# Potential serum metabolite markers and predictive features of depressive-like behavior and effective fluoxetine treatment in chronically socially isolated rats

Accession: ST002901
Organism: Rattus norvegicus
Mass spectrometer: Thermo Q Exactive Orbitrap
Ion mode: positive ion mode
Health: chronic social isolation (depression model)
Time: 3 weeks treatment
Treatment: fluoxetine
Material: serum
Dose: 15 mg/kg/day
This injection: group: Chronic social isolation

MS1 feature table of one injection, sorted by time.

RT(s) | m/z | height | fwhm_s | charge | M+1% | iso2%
1294 | 111.055 | 1.5e5 | 310 | - | - | -
1294 | 80.948 | 5.9e4 | 112 | - | - | -
1294 | 125.042 | 2.2e4 | 264 | - | - | -
1294 | 168.076 | 2.1e4 | 102 | - | - | -
1294 | 82.945 | 2.0e4 | 125 | - | - | -
1298 | 104.107 | 1.4e6 | 46 | - | - | -
1298 | 118.086 | 1.3e6 | 43 | - | - | -
1298 | 90.055 | 5.7e5 | 36 | - | - | -
1298 | 96.044 | 1.8e5 | 574 | - | - | -
1298 | 89.079 | 5.9e4 | 571 | - | - | -
1301 | 83.080 | 3.2e4 | 26 | - | - | -
1301 | 132.987 | 2.6e4 | 99 | - | - | -
1301 | 216.122 | 2.3e4 | 367 | - | - | -
1301 | 190.071 | 2.0e4 | 33 | - | - | -
1307 | 83.052 | 5.8e4 | 92 | - | - | -
1307 | 240.101 | 1.9e4 | 26 | - | - | -
1311 | 64.016 | 7.6e5 | 49 | - | - | -
1311 | 90.055 | 4.9e5 | 69 | - | - | -
1311 | 84.057 | 3.9e5 | 30 | - | - | -
1311 | 107.967 | 3.9e4 | 89 | - | - | -
1311 | 134.060 | 2.2e4 | 53 | - | - | -
1311 | 83.046 | 2.2e4 | 30 | - | - | -
1311 | 148.993 | 2.2e4 | 36 | - | - | -
1311 | 300.201 | 2.1e4 | 17 | - | - | -
1311 | 83.044 | 2.1e4 | 76 | - | - | -
1314 | 83.070 | 2.7e4 | 20 | - | - | -
1324 | 90.091 | 6.4e5 | 49 | - | - | -
1324 | 132.102 | 6.2e5 | 33 | - | - | -
1324 | 84.057 | 3.8e5 | 10 | - | - | -
1324 | 61.029 | 2.0e5 | 49 | - | - | -
1324 | 146.128 | 1.1e5 | 16 | - | - | -
1324 | 170.128 | 3.0e4 | 149 | - | - | -
1324 | 189.171 | 2.8e4 | 16 | - | - | -
1327 | 174.135 | 7.7e5 | 16 | 1 | 6 | -
1327 | 141.113 | 2.6e5 | 23 | - | - | -
1327 | 97.039 | 7.1e4 | 927 | - | - | -
1327 | 140.107 | 2.5e4 | 515 | - | - | -
1327 | 238.082 | 2.0e4 | 99 | - | - | -
1334 | 255.972 | 2.0e4 | 23 | - | - | -
1337 | 139.988 | 1.4e6 | 23 | 1 | 6 | 37
1337 | 184.985 | 1.1e6 | 23 | 1 | 4 | 35
1337 | 199.001 | 9.6e5 | 23 | 1 | 6 | 36
1337 | 181.014 | 8.5e5 | 23 | 1 | 7 | 42
1337 | 123.055 | 6.9e5 | 20 | - | - | -
1337 | 226.012 | 4.9e5 | 23 | 1 | 7 | 39
1337 | 130.086 | 3.3e5 | 23 | - | - | -
1337 | 114.091 | 3.1e5 | 43 | - | - | -
1337 | 131.533 | 7.6e4 | 26 | - | - | -
1337 | 143.981 | 6.4e4 | 23 | - | - | -
1337 | 140.995 | 6.1e4 | 26 | - | - | -
1337 | 184.017 | 5.2e4 | 16 | - | - | -
1337 | 202.994 | 4.9e4 | 20 | - | - | -
1337 | 156.990 | 4.8e4 | 23 | - | - | -
1337 | 188.978 | 4.7e4 | 26 | - | - | -
1337 | 215.983 | 4.3e4 | 23 | - | - | -
1337 | 98.961 | 4.1e4 | 26 | - | - | -
1337 | 166.999 | 3.6e4 | 20 | - | - | -
1337 | 143.958 | 3.1e4 | 23 | - | - | -
1337 | 230.005 | 2.5e4 | 20 | - | - | -
1337 | 132.531 | 2.4e4 | 30 | - | - | -
1337 | 112.018 | 2.4e4 | 20 | - | - | -
1337 | 165.112 | 2.4e4 | 334 | - | - | -
1337 | 496.339 | 2.3e4 | 59 | - | - | -
1337 | 145.954 | 2.3e4 | 16 | - | - | -
1337 | 236.928 | 2.2e4 | 16 | - | - | -
1340 | 182.022 | 9.8e4 | 23 | - | - | -
1340 | 157.974 | 3.5e4 | 23 | - | - | -
1340 | 211.946 | 2.0e4 | 16 | - | - | -
1344 | 320.217 | 2.7e5 | 20 | 1 | 17 | -
1344 | 72.081 | 2.2e5 | 16 | - | - | -
1344 | 111.020 | 5.1e4 | 26 | - | - | -
1344 | 101.073 | 2.7e4 | 89 | - | - | -
1347 | 123.091 | 2.9e4 | 20 | - | - | -
1347 | 144.138 | 2.0e4 | 53 | - | - | -
1357 | 141.113 | 2.7e5 | 20 | - | - | -
1357 | 154.050 | 2.4e4 | 86 | - | - | -
1360 | 185.983 | 7.0e4 | 20 | - | - | -
1360 | 171.138 | 6.6e4 | 546 | - | - | -
1360 | 251.159 | 4.9e4 | 36 | - | - | -
1360 | 152.026 | 3.6e4 | 63 | - | - | -
1360 | 83.072 | 2.6e4 | 26 | - | - | -
1360 | 71.013 | 2.3e4 | 296 | - | - | -
1360 | 119.060 | 2.1e4 | 192 | - | - | -
1360 | 102.080 | 2.0e4 | 56 | - | - | -
1363 | 130.086 | 3.5e5 | 192 | - | - | -
1363 | 60.081 | 6.7e4 | 598 | - | - | -
1363 | 199.999 | 4.2e4 | 20 | - | - | -
1363 | 163.031 | 4.2e4 | 555 | - | - | -
1363 | 100.079 | 4.1e4 | 53 | - | - | -
1363 | 140.985 | 3.9e4 | 20 | - | - | -
1363 | 106.086 | 2.3e4 | 169 | - | - | -
1363 | 222.148 | 2.3e4 | 103 | - | - | -
1363 | 167.106 | 2.2e4 | 215 | - | - | -
1367 | 100.112 | 1.0e5 | 598 | - | - | -
1367 | 243.017 | 3.8e4 | 37 | - | - | -
1367 | 250.972 | 2.2e4 | 46 | - | - | -
1367 | 180.086 | 2.0e4 | 40 | - | - | -
1370 | 118.086 | 1.3e6 | 36 | - | - | -
1370 | 61.040 | 1.1e6 | 284 | - | - | -
1370 | 123.055 | 7.6e5 | 70 | - | - | -
1370 | 194.117 | 2.3e5 | 857 | - | - | -
1370 | 220.088 | 1.6e5 | 870 | - | - | -
1370 | 209.946 | 1.4e5 | 50 | - | - | -
1370 | 240.106 | 9.5e4 | 248 | - | - | -
1370 | 122.079 | 7.6e4 | 578 | - | - | -
1370 | 238.111 | 7.4e4 | 498 | - | - | -
1370 | 145.985 | 7.0e4 | 46 | - | - | -
1370 | 391.283 | 6.2e4 | 340 | - | - | -
1370 | 402.901 | 5.3e4 | 36 | - | - | -
1370 | 129.958 | 5.2e4 | 26 | - | - | -
1370 | 124.076 | 5.0e4 | 403 | - | - | -
1370 | 215.979 | 3.2e4 | 26 | - | - | -
1370 | 223.961 | 3.2e4 | 46 | - | - | -
1370 | 277.200 | 2.9e4 | 166 | - | - | -
1370 | 215.011 | 2.8e4 | 27 | - | - | -
1370 | 174.953 | 2.6e4 | 30 | - | - | -
1370 | 165.046 | 2.5e4 | 356 | - | - | -
1370 | 155.987 | 2.4e4 | 26 | - | - | -
1370 | 132.081 | 2.4e4 | 162 | - | - | -
1370 | 225.196 | 2.3e4 | 235 | - | - | -
1370 | 163.133 | 2.1e4 | 363 | - | - | -
1370 | 133.086 | 2.0e4 | 274 | - | - | -
1370 | 168.076 | 2.0e4 | 195 | - | - | -
1373 | 88.076 | 1.2e6 | 446 | - | - | -
1373 | 90.091 | 7.1e5 | 73 | - | - | -
1373 | 130.159 | 7.1e5 | 119 | - | - | -
1373 | 132.102 | 6.4e5 | 43 | - | - | -
1373 | 207.057 | 6.2e5 | 880 | 1 | 13 | 30
1373 | 180.989 | 5.6e5 | 26 | 1 | 5 | 10
1373 | 166.042 | 4.3e5 | 890 | - | - | -
1373 | 195.122 | 3.3e5 | 748 | - | - | -
1373 | 155.973 | 3.3e5 | 26 | - | - | -
1373 | 114.091 | 3.2e5 | 60 | 1 | 9 | -
1373 | 60.056 | 3.0e5 | 103 | - | - | -
1373 | 157.006 | 2.5e5 | 30 | - | - | -
1373 | 104.070 | 2.5e5 | 165 | 1 | 7 | -
1373 | 151.096 | 2.5e5 | 614 | 1 | 9 | -
1373 | 127.012 | 1.6e5 | 844 | - | - | -
1373 | 212.149 | 8.7e4 | 330 | - | - | -
1373 | 331.914 | 7.3e4 | 23 | - | - | -
1373 | 155.990 | 6.6e4 | 26 | - | - | -
1373 | 228.232 | 5.3e4 | 356 | - | - | -
1373 | 287.888 | 5.0e4 | 20 | - | - | -
1373 | 196.991 | 3.4e4 | 20 | - | - | -
1373 | 141.953 | 3.3e4 | 30 | - | - | -
1373 | 355.875 | 3.2e4 | 20 | - | - | -
1373 | 165.010 | 3.1e4 | 350 | - | - | -
1373 | 238.081 | 3.1e4 | 80 | - | - | -
1373 | 128.082 | 2.9e4 | 376 | - | - | -
1373 | 139.963 | 2.6e4 | 20 | - | - | -
1373 | 128.062 | 2.5e4 | 320 | - | - | -
1373 | 345.929 | 2.4e4 | 23 | - | - | -
1373 | 134.063 | 2.4e4 | 422 | - | - | -
1373 | 353.896 | 2.0e4 | 23 | - | - | -
1373 | 276.195 | 1.9e4 | 277 | - | - | -
1377 | 138.995 | 1.5e6 | 30 | 1 | 4 | -
1377 | 224.011 | 1.4e6 | 23 | 1 | 7 | -
1377 | 196.016 | 8.7e5 | 23 | 1 | 5 | -
1377 | 146.980 | 6.8e5 | 70 | 1 | 5 | -
1377 | 180.021 | 5.2e5 | 26 | 1 | 4 | -
1377 | 110.020 | 4.9e5 | 26 | - | - | -
1377 | 84.057 | 4.5e5 | 86 | - | - | -
1377 | 114.066 | 4.3e5 | 40 | - | - | -
1377 | 141.958 | 4.1e5 | 26 | - | - | -
1377 | 153.011 | 3.8e5 | 26 | 1 | 5 | -
1377 | 169.977 | 3.4e5 | 30 | - | - | -
1377 | 195.005 | 3.1e5 | 30 | 1 | 8 | 14
1377 | 102.055 | 2.9e5 | 56 | - | - | -
1377 | 60.045 | 2.7e5 | 323 | - | - | -
1377 | 328.914 | 2.4e5 | 23 | 1 | 13 | -
1377 | 152.995 | 2.2e5 | 26 | - | - | -
1377 | 61.029 | 2.1e5 | 119 | - | - | -
1377 | 137.987 | 2.1e5 | 26 | - | - | -
1377 | 128.950 | 2.0e5 | 30 | - | - | -
1377 | 238.027 | 2.0e5 | 23 | - | - | -
1377 | 113.963 | 1.8e5 | 30 | - | - | -
1377 | 201.990 | 1.8e5 | 43 | - | - | -
1377 | 111.984 | 1.2e5 | 26 | - | - | -
1377 | 183.985 | 1.2e5 | 23 | - | - | -
1377 | 342.930 | 1.2e5 | 20 | - | - | -
1377 | 213.982 | 1.0e5 | 33 | - | - | -
1377 | 179.014 | 9.3e4 | 23 | - | - | -
1377 | 137.000 | 9.2e4 | 26 | - | - | -
1377 | 97.968 | 9.1e4 | 30 | - | - | -
1377 | 216.006 | 7.9e4 | 43 | - | - | -
1377 | 222.016 | 7.9e4 | 26 | - | - | -
1377 | 172.956 | 5.5e4 | 50 | - | - | -
1377 | 194.021 | 5.4e4 | 26 | - | - | -
1377 | 198.032 | 4.6e4 | 26 | - | - | -
1377 | 103.955 | 4.4e4 | 83 | - | - | -
1377 | 249.105 | 3.8e4 | 241 | - | - | -
1377 | 194.037 | 3.8e4 | 30 | - | - | -
1377 | 388.341 | 3.6e4 | 192 | - | - | -
1377 | 213.159 | 3.5e4 | 86 | - | - | -
1377 | 301.903 | 3.5e4 | 23 | - | - | -
1377 | 139.995 | 3.4e4 | 26 | - | - | -
1377 | 178.026 | 3.2e4 | 23 | - | - | -
1377 | 312.942 | 3.2e4 | 30 | - | - | -
1377 | 318.886 | 3.1e4 | 26 | - | - | -
1377 | 127.966 | 3.0e4 | 33 | - | - | -
1377 | 153.978 | 2.9e4 | 30 | - | - | -
1377 | 356.945 | 2.7e4 | 13 | - | - | -
1377 | 151.015 | 2.7e4 | 20 | - | - | -
1377 | 199.975 | 2.6e4 | 26 | - | - | -
1377 | 326.919 | 2.6e4 | 20 | - | - | -
1377 | 269.210 | 2.6e4 | 145 | - | - | -
1377 | 167.982 | 2.3e4 | 26 | - | - | -
1377 | 96.960 | 2.2e4 | 27 | - | - | -
1377 | 105.953 | 2.0e4 | 93 | - | - | -
1377 | 155.969 | 2.0e4 | 33 | - | - | -
1380 | 372.941 | 5.4e4 | 23 | - | - | -
1380 | 182.978 | 5.3e4 | 16 | - | - | -
1380 | 182.976 | 5.0e4 | 30 | - | - | -
1380 | 239.097 | 5.0e4 | 244 | - | - | -
1380 | 110.522 | 4.8e4 | 30 | - | - | -
1380 | 183.982 | 3.8e4 | 33 | - | - | -
1380 | 83.081 | 3.3e4 | 40 | - | - | -
1380 | 202.122 | 3.3e4 | 169 | - | - | -
1380 | 109.022 | 3.2e4 | 30 | - | - | -
1380 | 89.506 | 3.2e4 | 43 | - | - | -
1380 | 392.286 | 2.4e4 | 172 | - | - | -
1380 | 113.059 | 2.3e4 | 468 | - | - | -
1380 | 211.003 | 2.2e4 | 20 | - | - | -
1380 | 123.091 | 2.2e4 | 90 | - | - | -
1387 | 141.113 | 3.3e5 | 40 | - | - | -
1387 | 257.303 | 2.6e4 | 462 | - | - | -
1387 | 164.107 | 2.4e4 | 265 | - | - | -
1387 | 210.133 | 2.3e4 | 27 | - | - | -
1387 | 164.066 | 2.2e4 | 56 | - | - | -
1387 | 148.075 | 2.1e4 | 264 | - | - | -
1393 | 75.092 | 2.2e5 | 20 | - | - | -
1393 | 188.128 | 2.2e4 | 80 | - | - | -
1397 | 118.086 | 1.2e6 | 47 | - | - | -
1397 | 393.297 | 1.0e5 | 235 | 1 | 29 | -
1397 | 189.073 | 8.4e4 | 146 | - | - | -
1397 | 413.265 | 4.9e4 | 215 | - | - | -
1397 | 256.175 | 2.8e4 | 535 | - | - | -
1397 | 208.133 | 2.5e4 | 96 | - | - | -
1397 | 172.058 | 2.2e4 | 235 | - | - | -
1397 | 348.919 | 2.0e4 | 30 | - | - | -
1400 | 90.055 | 4.5e5 | 17 | - | - | -
1400 | 234.927 | 2.9e4 | 53 | - | - | -
1400 | 238.082 | 2.5e4 | 50 | - | - | -
1407 | 236.083 | 4.4e4 | 472 | - | - | -
1410 | 104.107 | 1.5e6 | 23 | - | - | -
1410 | 216.922 | 2.5e4 | 119 | - | - | -
1410 | 132.987 | 2.1e4 | 146 | - | - | -
1410 | 180.044 | 2.1e4 | 70 | - | - | -
1410 | 186.018 | 2.0e4 | 103 | - | - | -
1413 | 132.102 | 5.8e5 | 56 | - | - | -
1413 | 141.113 | 2.8e5 | 17 | - | - | -
1413 | 75.055 | 2.5e4 | 357 | - | - | -
1413 | 149.071 | 2.0e4 | 37 | - | - | -
1417 | 64.016 | 8.9e5 | 149 | - | - | -
1417 | 222.068 | 4.8e4 | 380 | - | - | -
1420 | 90.055 | 4.4e5 | 43 | - | - | -
1420 | 84.057 | 4.2e5 | 26 | - | - | -
1420 | 158.096 | 8.2e4 | 489 | - | - | -
1420 | 147.168 | 2.2e4 | 70 | - | - | -
1420 | 134.081 | 2.0e4 | 126 | - | - | -
1427 | 123.055 | 6.7e5 | 13 | - | - | -
1427 | 114.066 | 3.7e5 | 33 | - | - | -
1427 | 114.091 | 2.8e5 | 46 | - | - | -
1427 | 135.003 | 1.1e5 | 229 | - | - | -
1427 | 270.977 | 2.1e4 | 50 | - | - | -
1427 | 304.174 | 1.9e4 | 162 | - | - | -
1430 | 104.107 | 1.6e6 | 13 | - | - | -
1433 | 60.056 | 2.5e5 | 26 | - | - | -
1433 | 77.070 | 4.1e4 | 393 | - | - | -
1436 | 105.042 | 8.1e5 | 27 | - | - | -
1436 | 90.091 | 6.2e5 | 53 | - | - | -
1436 | 83.052 | 8.2e4 | 20 | - | - | -
1436 | 124.082 | 2.0e4 | 350 | - | - | -
1440 | 79.990 | 3.7e4 | 264 | - | - | -
1440 | 166.122 | 2.0e4 | 235 | - | - | -
1440 | 153.948 | 2.0e4 | 30 | - | - | -
1446 | 190.979 | 7.2e5 | 37 | 1 | 5 | 57
1446 | 194.975 | 2.8e5 | 40 | 1 | 6 | -
1446 | 204.995 | 2.2e5 | 33 | - | - | -
1446 | 206.991 | 1.2e5 | 33 | 1 | 13 | 65
1446 | 149.952 | 4.1e4 | 40 | - | - | -
1446 | 226.164 | 2.9e4 | 218 | - | - | -
1446 | 148.986 | 2.5e4 | 27 | - | - | -
1446 | 236.164 | 1.9e4 | 136 | - | - | -
1450 | 146.989 | 3.6e4 | 40 | - | - | -
1450 | 209.985 | 2.6e4 | 33 | - | - | -
1450 | 151.949 | 2.4e4 | 40 | - | - | -
1450 | 211.982 | 2.1e4 | 30 | - | - | -
1460 | 114.066 | 3.5e5 | 17 | - | - | -
1463 | 104.107 | 1.5e6 | 33 | - | - | -
1463 | 102.055 | 2.3e5 | 20 | - | - | -
1466 | 72.081 | 1.8e5 | 79 | - | - | -
1470 | 118.086 | 1.1e6 | 66 | - | - | -
1470 | 61.040 | 9.4e5 | 82 | - | - | -
1470 | 74.060 | 4.2e5 | 50 | - | - | -
1470 | 120.065 | 9.0e4 | 169 | - | - | -
1470 | 83.040 | 4.5e4 | 63 | - | - | -
1473 | 132.102 | 5.4e5 | 36 | - | - | -
1473 | 90.055 | 4.0e5 | 43 | - | - | -
1473 | 114.066 | 3.7e5 | 23 | - | - | -
1476 | 105.042 | 8.3e5 | 76 | - | - | -
1476 | 232.112 | 5.7e4 | 449 | - | - | -
1476 | 208.133 | 2.2e4 | 112 | - | - | -
1476 | 123.091 | 2.2e4 | 53 | - | - | -
1480 | 83.080 | 4.4e4 | 43 | - | - | -
1486 | 82.048 | 2.3e5 | 46 | - | - | -
1486 | 100.079 | 2.8e4 | 169 | - | - | -
1490 | 84.057 | 4.6e5 | 60 | - | - | -
1490 | 60.056 | 2.8e5 | 46 | - | - | -
1490 | 83.052 | 7.0e4 | 59 | - | - | -
1490 | 153.993 | 6.5e4 | 43 | - | - | -
1490 | 83.068 | 5.5e4 | 13 | - | - | -
1490 | 83.040 | 5.1e4 | 20 | - | - | -
1490 | 182.991 | 2.1e4 | 40 | - | - | -
1490 | 108.057 | 2.0e4 | 205 | - | - | -
1493 | 109.521 | 2.3e4 | 36 | - | - | -
1496 | 114.066 | 3.6e5 | 13 | - | - | -
1496 | 196.004 | 1.1e5 | 46 | - | - | -
1496 | 137.998 | 7.4e4 | 40 | - | - | -
1496 | 223.014 | 4.1e4 | 36 | - | - | -
1496 | 195.020 | 2.5e4 | 46 | - | - | -
1496 | 140.961 | 2.4e4 | 46 | - | - | -
1496 | 174.112 | 2.1e4 | 162 | - | - | -
1499 | 90.091 | 6.1e5 | 30 | - | - | -
1499 | 132.102 | 5.6e5 | 30 | - | - | -
1499 | 181.988 | 3.5e5 | 53 | - | - | -
1499 | 141.113 | 2.4e5 | 30 | - | - | -
1499 | 122.096 | 8.6e4 | 625 | - | - | -
1499 | 354.336 | 2.1e4 | 33 | - | - | -
1499 | 140.082 | 1.9e4 | 126 | - | - | -
1506 | 83.081 | 4.4e4 | 43 | - | - | -
1509 | 114.066 | 3.4e5 | 46 | - | - | -
1509 | 123.091 | 2.6e4 | 126 | - | - | -
1516 | 130.159 | 6.1e5 | 100 | - | - | -
1516 | 90.091 | 5.7e5 | 146 | - | - | -
1516 | 123.055 | 5.2e5 | 57 | - | - | -
1516 | 74.060 | 3.7e5 | 90 | - | - | -
1516 | 125.015 | 3.6e5 | 93 | - | - | -
1516 | 114.091 | 2.3e5 | 83 | - | - | -
1516 | 238.082 | 2.2e4 | 106 | - | - | -
1519 | 104.107 | 1.5e6 | 36 | - | - | -
1526 | 133.063 | 2.6e4 | 13 | - | - | -
1532 | 83.052 | 6.1e4 | 46 | - | - | -
1536 | 83.080 | 4.5e4 | 33 | - | - | -
1546 | 104.107 | 1.6e6 | 17 | - | - | -
1546 | 118.086 | 1.1e6 | 77 | - | - | -
1546 | 61.040 | 7.1e5 | 17 | - | - | -
1546 | 84.057 | 4.8e5 | 23 | - | - | -
1546 | 88.039 | 3.0e5 | 79 | - | - | -
1546 | 114.066 | 3.0e5 | 57 | - | - | -
1546 | 88.112 | 1.8e5 | 581 | - | - | -
1546 | 130.065 | 2.1e4 | 278 | - | - | -
1549 | 105.042 | 7.9e5 | 40 | - | - | -
1549 | 72.081 | 1.8e5 | 57 | - | - | -
1549 | 83.052 | 7.2e4 | 40 | - | - | -
1556 | 127.012 | 1.0e5 | 70 | - | - | -
1559 | 105.042 | 7.9e5 | 60 | - | - | -
1559 | 130.086 | 3.4e5 | 37 | - | - | -
1566 | 105.042 | 7.9e5 | 10 | - | - | -
1566 | 61.040 | 7.9e5 | 30 | - | - | -
1566 | 64.016 | 7.7e5 | 27 | - | - | -
1566 | 132.102 | 6.1e5 | 66 | - | - | -
1566 | 90.055 | 3.8e5 | 33 | - | - | -
1566 | 88.039 | 3.4e5 | 37 | - | - | -
1566 | 60.056 | 2.5e5 | 116 | - | - | -
1566 | 67.042 | 1.9e5 | 106 | - | - | -
1569 | 60.045 | 2.1e5 | 37 | - | - | -
1569 | 133.063 | 2.8e4 | 66 | - | - | -
1569 | 82.053 | 2.7e4 | 93 | - | - | -
1572 | 123.055 | 4.2e5 | 63 | - | - | -
1582 | 83.040 | 5.0e4 | 60 | - | - | -
1582 | 100.079 | 2.7e4 | 43 | - | - | -
1586 | 84.057 | 5.2e5 | 50 | - | - | -
1586 | 66.034 | 1.3e5 | 50 | - | - | -
1586 | 81.042 | 5.1e4 | 40 | - | - | -
1589 | 64.016 | 6.1e5 | 20 | - | - | -
1589 | 83.080 | 4.9e4 | 50 | - | - | -
1596 | 84.081 | 6.4e5 | 66 | - | - | -
1596 | 74.060 | 2.6e5 | 43 | - | - | -
1599 | 88.039 | 3.9e5 | 20 | - | - | -
1599 | 108.068 | 3.0e5 | 146 | - | - | -
1599 | 141.113 | 1.9e5 | 20 | - | - | -
1599 | 106.052 | 5.1e4 | 139 | - | - | -
1606 | 60.045 | 3.6e5 | 50 | - | - | -
1609 | 81.042 | 5.2e4 | 183 | - | - | -
1612 | 130.159 | 3.8e5 | 93 | - | - | -
1612 | 114.066 | 2.6e5 | 133 | - | - | -
1612 | 125.015 | 2.3e5 | 20 | - | - | -
1612 | 72.081 | 1.9e5 | 46 | - | - | -
1612 | 284.330 | 4.3e4 | 216 | - | - | -
1612 | 68.050 | 2.6e4 | 113 | - | - | -
1612 | 239.097 | 2.3e4 | 20 | - | - | -
1612 | 149.071 | 2.3e4 | 179 | - | - | -
1615 | 118.086 | 1.2e6 | 23 | - | - | -
1615 | 61.040 | 9.0e5 | 50 | - | - | -
1615 | 146.980 | 5.7e5 | 196 | - | - | -
1615 | 82.048 | 3.3e5 | 66 | - | - | -
1615 | 138.091 | 4.7e4 | 110 | - | - | -
1619 | 83.081 | 4.7e4 | 53 | - | - | -
1622 | 88.039 | 3.9e5 | 30 | - | - | -
